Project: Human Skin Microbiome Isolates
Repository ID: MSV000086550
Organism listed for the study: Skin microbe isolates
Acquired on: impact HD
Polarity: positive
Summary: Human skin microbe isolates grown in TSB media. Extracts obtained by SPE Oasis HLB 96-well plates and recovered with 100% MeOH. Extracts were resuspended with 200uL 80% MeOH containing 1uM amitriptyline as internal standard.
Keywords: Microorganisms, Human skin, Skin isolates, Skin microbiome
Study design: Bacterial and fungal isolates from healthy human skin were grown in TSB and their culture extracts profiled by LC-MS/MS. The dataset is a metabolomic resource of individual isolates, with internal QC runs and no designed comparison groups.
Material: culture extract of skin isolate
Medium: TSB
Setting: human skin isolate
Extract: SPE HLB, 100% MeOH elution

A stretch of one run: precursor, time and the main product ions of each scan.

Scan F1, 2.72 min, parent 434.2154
+++ over 40%: 263.124; 129.076; 110.042
++ 10 to 40%: 70.030; 264.128; 120.053; 176.097; 226.102; 84.048; 251.135; 434.215; 169.075
+ up to 10%: 337.141; 166.039

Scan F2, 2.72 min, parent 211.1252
+++ over 40%: 138.102; 211.126; 70.030; 154.050; 114.063; 98.029
++ 10 to 40%: 183.128; 72.010; 153.042; 155.131; 86.064
+ up to 10%: 127.060; 110.031; 194.097

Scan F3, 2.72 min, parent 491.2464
+++ over 40%: 263.124
++ 10 to 40%: 70.030; 264.127; 201.104; 183.128
+ up to 10%: 166.064; 211.125; 279.120; 233.111; 181.076; 136.050; 229.101; 120.053; 102.025

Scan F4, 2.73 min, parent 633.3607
+++ over 40%: 183.128; 357.204; 147.052; 211.126
++ 10 to 40%: 260.146; 249.144; 136.050; 358.207; 130.023; 184.132; 70.030; 86.064; 277.141
+ up to 10%: 169.111

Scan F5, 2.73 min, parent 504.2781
+++ over 40%: 120.053; 233.148; 226.101; 227.086
++ 10 to 40%: 101.041; 116.042; 129.075; 86.064; 261.145; 84.012; 234.151; 121.056; 242.133
+ up to 10%: 228.089

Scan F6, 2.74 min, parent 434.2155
+++ over 40%: 263.124; 129.076; 110.042
++ 10 to 40%: 70.030; 264.128; 251.135; 120.053; 84.048; 355.152; 176.097; 166.039; 434.215; 226.102
+ up to 10%: 244.113

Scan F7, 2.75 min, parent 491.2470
+++ over 40%: 233.112; 136.050; 183.128; 211.126; 263.124; 261.108; 70.030
++ 10 to 40%: 116.042; 279.120; 229.137; 86.064; 201.104; 376.178; 264.127

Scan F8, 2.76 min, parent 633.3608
+++ over 40%: 215.121; 183.128; 243.118; 197.109; 357.204; 147.052; 211.126
++ 10 to 40%: 86.064; 225.106; 259.077; 102.025; 372.168; 241.066; 132.076

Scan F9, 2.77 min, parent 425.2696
+++ over 40%: 169.111; 211.126; 183.128; 197.109
++ 10 to 40%: 70.030; 116.043; 155.058; 215.121; 217.115; 86.064; 310.200; 170.115; 212.129; 184.131

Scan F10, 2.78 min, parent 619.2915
+++ over 40%: 341.172; 244.113
++ 10 to 40%: 342.175; 540.004; 251.106; 147.052; 245.115
+ up to 10%: 279.103; 477.985; 171.054; 558.015; 70.030; 227.086; 120.053

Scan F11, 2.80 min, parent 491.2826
+++ over 40%: 229.138; 136.050
++ 10 to 40%: 230.141; 235.128; 70.030
+ up to 10%: 137.053; 183.128; 236.131; 245.113; 263.124; 190.103; 119.022; 72.046; 231.143

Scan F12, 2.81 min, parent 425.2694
+++ over 40%: 183.128; 211.126; 169.111; 70.030; 197.109
++ 10 to 40%: 155.058; 116.043; 120.053; 217.115; 129.076; 136.050; 215.121; 110.042; 86.064
